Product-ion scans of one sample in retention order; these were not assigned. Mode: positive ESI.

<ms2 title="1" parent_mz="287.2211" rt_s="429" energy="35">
<mz>157.0233 162.9352 174.9811 189.0354 217.2558 223.0442 225.0028 241.1213 246.0180 269.0534</mz>
<y>16.5 36.0 33.3 17.7 14.8 31.4 54.5 14.6 15.0 100.0</y>
</ms2>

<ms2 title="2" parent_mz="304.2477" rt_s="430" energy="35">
<mz>122.9333 198.9168 208.2593 218.8406 227.8573 262.8953 263.8488 280.8616 287.1252 294.9763</mz>
<y>5.5 39.5 3.4 4.0 4.5 79.7 6.8 32.0 100.0 5.3</y>
</ms2>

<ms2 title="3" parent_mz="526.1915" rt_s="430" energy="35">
<mz>287.1737 459.7677 466.9286 479.1716 480.1141 481.5417 484.8355 489.9329 507.4756 508.1028</mz>
<y>32.1 22.0 48.6 38.5 69.0 24.2 100.0 79.5 19.3 24.3</y>
</ms2>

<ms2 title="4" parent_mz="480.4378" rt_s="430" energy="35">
<mz>267.8880 288.1041 306.0905 348.8174 363.7122 366.8453 399.9570 438.7041 461.8017 463.3589</mz>
<y>15.9 29.3 13.5 18.3 17.1 20.5 12.4 17.7 100.0 42.9</y>
</ms2>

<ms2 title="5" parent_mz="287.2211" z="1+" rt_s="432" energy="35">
<mz>175.0785 199.0873 203.1164 211.1370 213.0618 225.0691 231.0257 246.0367 269.0438 270.0741</mz>
<y>17.8 10.1 9.3 9.8 16.9 30.7 15.3 23.7 100.0 15.2</y>
</ms2>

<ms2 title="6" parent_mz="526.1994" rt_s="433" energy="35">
<mz>274.1840 368.1190 466.5569 479.7513 480.5051 484.2130 494.1497 498.0417 507.8835 508.8143</mz>
<y>23.6 29.9 100.0 36.7 13.2 53.6 27.0 20.0 46.0 70.8</y>
</ms2>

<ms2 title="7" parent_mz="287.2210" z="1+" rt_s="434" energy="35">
<mz>123.1103 149.0013 163.0839 174.8876 199.0686 222.8686 225.1174 242.9535 259.2477 269.1595</mz>
<y>41.0 33.7 24.7 61.0 46.4 37.5 46.7 33.5 55.6 100.0</y>
</ms2>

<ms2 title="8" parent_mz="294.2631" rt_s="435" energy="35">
<mz>249.2023 252.9968 276.0289</mz>
<y>100.0 7.5 2.5</y>
</ms2>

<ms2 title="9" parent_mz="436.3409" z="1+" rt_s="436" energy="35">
<mz>148.9909 279.0626 391.1582</mz>
<y>3.6 3.6 100.0</y>
</ms2>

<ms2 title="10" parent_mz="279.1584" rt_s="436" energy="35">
<mz>149.0123 167.0159 204.7701 234.9456 243.2159 261.1910</mz>
<y>27.0 5.9 100.0 2.8 2.4 6.7</y>
</ms2>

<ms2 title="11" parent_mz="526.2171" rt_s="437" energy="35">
<mz>407.7939 414.9406 444.9778 446.9391 466.9332 480.1224 481.8215 484.8532 490.0023 507.8781</mz>
<y>30.5 29.9 14.7 35.4 63.8 100.0 21.1 91.2 95.3 27.4</y>
</ms2>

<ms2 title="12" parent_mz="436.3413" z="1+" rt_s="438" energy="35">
<mz>149.0762 391.0134</mz>
<y>2.9 100.0</y>
</ms2>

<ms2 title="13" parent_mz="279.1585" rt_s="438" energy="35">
<mz>149.0383 167.0284 204.8292 243.1146 261.0672</mz>
<y>23.6 3.6 100.0 2.2 8.7</y>
</ms2>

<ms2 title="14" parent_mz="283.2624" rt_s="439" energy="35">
<mz>95.0572 109.0467 121.1215 135.0785 149.1410 165.1648 177.1157 241.1876 247.2678 265.2276</mz>
<y>17.2 15.1 7.8 13.0 15.8 7.0 11.1 10.7 55.1 100.0</y>
</ms2>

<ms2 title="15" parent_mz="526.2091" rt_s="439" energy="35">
<mz>361.3068 394.1861 400.1559 428.1423 434.2786 472.3538 498.8894 502.1323 506.1124 508.9728</mz>
<y>16.8 36.5 48.3 86.1 46.4 98.4 100.0 34.4 26.8 42.3</y>
</ms2>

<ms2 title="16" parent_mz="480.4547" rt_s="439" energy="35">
<mz>283.8534 365.6993 382.1985 407.7843 433.8579 434.7783 439.2187 462.1382 463.0564 464.7151</mz>
<y>34.4 78.7 38.5 37.0 95.1 31.5 100.0 49.1 51.9 35.7</y>
</ms2>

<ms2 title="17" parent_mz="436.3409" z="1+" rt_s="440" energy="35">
<mz>148.8205 391.0444</mz>
<y>3.2 100.0</y>
</ms2>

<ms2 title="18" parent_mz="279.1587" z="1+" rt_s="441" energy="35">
<mz>148.9257 167.0155 204.9802 235.1814 237.0818 238.0198 261.1475</mz>
<y>32.6 7.3 100.0 2.2 4.0 2.6 6.5</y>
</ms2>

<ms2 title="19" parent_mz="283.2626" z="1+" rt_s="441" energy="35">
<mz>94.9743 109.1027 135.0796 148.9364 177.0842 236.9211 241.0667 247.2381 265.1639 267.1501</mz>
<y>13.7 9.9 14.6 10.8 9.9 5.4 7.1 40.1 100.0 5.7</y>
</ms2>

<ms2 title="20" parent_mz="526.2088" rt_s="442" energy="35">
<mz>440.7332 452.7025 469.0952 496.2512 507.9173</mz>
<y>68.2 78.3 100.0 69.2 86.3</y>
</ms2>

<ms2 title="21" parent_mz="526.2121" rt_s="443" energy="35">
<mz>467.0184 480.3329 497.6762 507.9227 509.0204</mz>
<y>36.8 100.0 29.9 39.4 18.5</y>
</ms2>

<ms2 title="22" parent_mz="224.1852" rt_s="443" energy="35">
<mz>178.0855 182.8618 200.8959 206.9971 208.1048 209.8872</mz>
<y>7.8 64.8 3.8 100.0 20.8 2.8</y>
</ms2>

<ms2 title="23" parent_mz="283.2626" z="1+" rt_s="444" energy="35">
<mz>95.0169 109.0060 135.1358 149.0677 163.1513 177.1620 191.1075 213.1859 247.1904 265.1752</mz>
<y>15.0 9.9 17.8 14.0 8.3 8.1 8.6 7.8 41.4 100.0</y>
</ms2>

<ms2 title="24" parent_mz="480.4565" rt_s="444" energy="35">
<mz>288.3145 322.3618 363.2606 420.8664 433.9596 436.2363 439.8421 445.1717 461.7353 463.1037</mz>
<y>34.0 43.0 80.0 24.0 38.1 28.5 26.5 51.4 100.0 31.5</y>
</ms2>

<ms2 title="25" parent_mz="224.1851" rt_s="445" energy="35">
<mz>177.9555 182.0572 182.8932 200.9326 207.0315 208.1016</mz>
<y>2.6 2.8 57.0 2.7 100.0 16.7</y>
</ms2>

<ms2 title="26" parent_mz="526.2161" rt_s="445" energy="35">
<mz>428.5147 445.7217 466.9738 480.1292 482.3200 484.8680 504.1230 506.3751 508.4245 511.4890</mz>
<y>43.1 33.8 32.8 100.0 46.5 39.5 77.4 96.6 49.4 48.4</y>
</ms2>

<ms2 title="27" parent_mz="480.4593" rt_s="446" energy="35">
<mz>349.9448 359.3098 384.3968 413.1590 417.2138 434.0787 435.6618 439.1202 461.8122 462.8094</mz>
<y>31.8 37.1 31.9 45.0 30.2 79.0 22.2 57.6 93.9 100.0</y>
</ms2>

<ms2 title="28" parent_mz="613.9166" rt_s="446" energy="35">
<mz>357.0956 536.9587 552.4605 573.0799 596.0125</mz>
<y>66.5 44.6 34.6 35.1 100.0</y>
</ms2>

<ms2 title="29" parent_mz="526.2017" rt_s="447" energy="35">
<mz>227.2765 373.7999 413.6921 416.9537 438.9334 466.9739 480.6918 509.0578</mz>
<y>97.7 31.6 28.8 100.0 40.8 40.6 54.2 70.3</y>
</ms2>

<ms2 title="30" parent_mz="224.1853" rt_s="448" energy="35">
<mz>177.9910 179.9977 182.8802 206.9873 208.1385 210.1281</mz>
<y>5.5 2.2 73.6 100.0 15.9 2.4</y>
</ms2>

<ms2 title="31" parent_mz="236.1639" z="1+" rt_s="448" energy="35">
<mz>151.0527 166.0514 221.1708</mz>
<y>8.5 100.0 3.8</y>
</ms2>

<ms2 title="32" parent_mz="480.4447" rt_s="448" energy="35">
<mz>400.2290 438.6891 443.8022 444.9015 449.3479 461.9490 463.4160 474.1317</mz>
<y>65.6 35.9 20.9 20.9 23.0 22.9 100.0 52.3</y>
</ms2>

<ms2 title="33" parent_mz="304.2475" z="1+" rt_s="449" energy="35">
<mz>199.0414 227.8417 245.1422 258.0637 259.1685 262.8819 263.9302 280.7818 285.7456 286.7933</mz>
<y>3.8 3.3 3.1 6.6 4.3 42.5 14.7 7.7 4.8 100.0</y>
</ms2>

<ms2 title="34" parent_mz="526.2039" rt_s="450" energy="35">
<mz>427.8959 446.0015 446.7746 481.1942 484.6691 485.3477 505.1682 507.4638</mz>
<y>77.8 58.6 29.7 100.0 37.3 39.6 35.1 87.8</y>
</ms2>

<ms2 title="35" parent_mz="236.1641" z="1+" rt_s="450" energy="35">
<mz>151.0664 166.0225 221.0188</mz>
<y>8.5 100.0 4.1</y>
</ms2>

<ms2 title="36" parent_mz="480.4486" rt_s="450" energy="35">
<mz>282.1795 355.8898 371.7808 381.7426 392.4258 420.2333 434.0215 435.0296 444.2323 461.6841</mz>
<y>58.9 41.7 41.0 89.7 82.4 38.8 55.3 100.0 38.7 62.3</y>
</ms2>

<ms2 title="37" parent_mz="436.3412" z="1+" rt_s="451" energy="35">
<mz>149.0838 251.2758 279.7383 283.0734 348.1022 378.3291 381.3643 391.3075 392.0863 413.7748</mz>
<y>4.8 2.0 2.2 2.9 2.5 2.2 4.8 40.8 100.0 2.3</y>
</ms2>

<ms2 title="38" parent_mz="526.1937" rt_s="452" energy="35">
<mz>411.8237 431.5295 466.8635 467.4958 479.8494 483.1372 490.8362 493.6987 509.1393 510.2381</mz>
<y>19.6 16.4 44.1 39.3 36.2 42.8 100.0 12.6 23.0 37.0</y>
</ms2>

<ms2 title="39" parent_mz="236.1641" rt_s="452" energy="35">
<mz>151.0100 166.1048 221.0991</mz>
<y>11.0 100.0 2.9</y>
</ms2>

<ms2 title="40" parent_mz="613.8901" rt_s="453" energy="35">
<mz>222.1053 270.1495 304.9611 356.9854 357.8820 501.2355 551.2201 571.7997 597.0112 597.6469</mz>
<y>42.7 40.0 35.1 29.5 40.0 44.5 81.4 27.6 100.0 19.8</y>
</ms2>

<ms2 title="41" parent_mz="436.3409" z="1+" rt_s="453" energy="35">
<mz>267.3338 278.8438 280.1721 284.7405 314.9473 392.1628 395.8272 418.7624 419.7623 421.7416</mz>
<y>2.8 3.7 3.3 2.7 3.8 100.0 6.1 4.9 4.8 3.4</y>
</ms2>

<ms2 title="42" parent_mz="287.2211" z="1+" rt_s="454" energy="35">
<mz>110.9750 134.8893 174.9022 198.8010 225.0242 231.0544 241.0343 245.8088 269.1983 270.1468</mz>
<y>15.8 15.0 53.3 17.0 28.0 13.9 16.8 34.0 100.0 22.5</y>
</ms2>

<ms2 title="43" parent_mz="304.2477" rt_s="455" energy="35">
<mz>199.1158 223.1001 258.2680 258.8840 262.8506 263.9828 280.8256 283.2440 286.2091 286.9472</mz>
<y>7.2 2.7 2.6 3.2 69.0 4.4 9.1 2.7 49.0 100.0</y>
</ms2>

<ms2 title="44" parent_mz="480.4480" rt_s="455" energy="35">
<mz>195.0215 319.7388 408.4092 418.8144 435.4756 461.9191 462.5394 463.4336 464.4724 466.3105</mz>
<y>68.8 67.5 36.4 87.4 50.7 94.1 49.7 79.1 53.1 100.0</y>
</ms2>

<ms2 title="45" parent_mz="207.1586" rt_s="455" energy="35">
<mz>88.9950 107.0235 119.0245 123.0212 133.0491 145.0830 151.0259 160.9719 165.9045 189.0845</mz>
<y>17.7 2.5 2.2 3.3 51.3 27.7 100.0 5.3 2.6 11.3</y>
</ms2>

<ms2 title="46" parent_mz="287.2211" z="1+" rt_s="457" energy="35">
<mz>174.8823 176.9847 188.8599 199.0637 223.0929 225.0169 241.1700 245.8191 269.1279 270.2326</mz>
<y>32.5 19.8 19.1 24.5 34.4 20.6 18.4 43.4 100.0 19.6</y>
</ms2>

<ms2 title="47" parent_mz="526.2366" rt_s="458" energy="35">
<mz>393.9570 413.7659 444.3125 467.3143 479.8480 481.3700 507.5085 510.0725 524.0117</mz>
<y>19.8 33.2 19.8 16.5 59.7 56.4 100.0 25.0 23.2</y>
</ms2>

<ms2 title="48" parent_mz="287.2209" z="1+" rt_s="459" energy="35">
<mz>124.9272 170.9846 174.9950 177.1670 191.1591 198.9640 222.9499 225.0330 259.2762 269.2452</mz>
<y>23.0 16.9 92.1 19.2 17.2 57.9 20.5 57.2 28.6 100.0</y>
</ms2>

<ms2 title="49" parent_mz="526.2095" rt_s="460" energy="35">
<mz>398.0526 428.3264 442.8613 481.0292 484.4562 489.8530 502.5026 507.9868 509.3766 511.4341</mz>
<y>11.6 32.6 16.9 15.0 19.9 24.0 11.2 100.0 15.3 13.7</y>
</ms2>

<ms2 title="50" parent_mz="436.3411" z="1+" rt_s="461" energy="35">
<mz>391.0614</mz>
<y>100.0</y>
</ms2>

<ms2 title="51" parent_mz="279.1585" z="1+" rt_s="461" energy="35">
<mz>149.0336 167.0677 204.9422 237.1181 243.2679 261.0023 263.1851</mz>
<y>26.1 4.2 100.0 3.2 3.9 7.3 2.3</y>
</ms2>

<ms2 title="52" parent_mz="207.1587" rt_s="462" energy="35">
<mz>88.9963 100.8692 107.0135 133.0486 144.9714 150.9876 161.0075 189.0074</mz>
<y>19.5 2.2 3.0 46.5 27.2 100.0 3.2 6.6</y>
</ms2>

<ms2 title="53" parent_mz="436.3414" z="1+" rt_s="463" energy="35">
<mz>389.7549 391.0145</mz>
<y>3.3 100.0</y>
</ms2>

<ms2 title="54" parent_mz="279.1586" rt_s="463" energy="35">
<mz>148.9788 167.0451 204.8541 221.1401 233.1640 234.9439 261.0894</mz>
<y>33.4 5.2 100.0 3.2 2.5 3.5 9.2</y>
</ms2>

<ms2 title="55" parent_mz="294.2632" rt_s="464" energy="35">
<mz>172.9785 234.8964 238.0975 249.0645 252.9456 275.9435</mz>
<y>4.2 2.6 2.5 100.0 5.6 4.2</y>
</ms2>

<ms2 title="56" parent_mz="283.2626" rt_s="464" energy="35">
<mz>95.0631 109.0258 121.0360 135.0905 149.1035 163.1213 241.1282 247.2669 265.1633 267.0184</mz>
<y>11.6 12.1 8.7 14.9 11.1 7.4 9.7 45.0 100.0 8.7</y>
</ms2>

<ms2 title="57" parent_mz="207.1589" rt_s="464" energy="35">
<mz>88.9598 118.9703 132.9463 145.0703 150.9681 161.0055 166.0109 178.9624 189.1252 191.0745</mz>
<y>22.1 2.5 54.3 35.0 100.0 5.5 5.1 3.0 9.8 2.0</y>
</ms2>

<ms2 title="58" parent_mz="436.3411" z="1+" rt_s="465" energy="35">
<mz>148.9847 390.3678 391.0135</mz>
<y>4.7 6.7 100.0</y>
</ms2>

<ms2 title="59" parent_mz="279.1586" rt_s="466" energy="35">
<mz>149.0037 166.9578 203.1721 204.9005 234.9425 237.8857 261.2237</mz>
<y>25.0 7.7 2.6 100.0 3.2 2.4 11.6</y>
</ms2>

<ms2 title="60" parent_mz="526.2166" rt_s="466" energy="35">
<mz>445.7688 451.6561 467.4766 479.7888 480.9606 490.7721 491.9503 508.9736 519.0627</mz>
<y>27.5 43.3 24.6 13.8 59.0 27.6 30.5 57.6 100.0</y>
</ms2>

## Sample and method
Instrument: LTQ-FT (Thermo Fisher Scientific)
Sample: blank or medium control
Study: LC-MS analysis of parsley
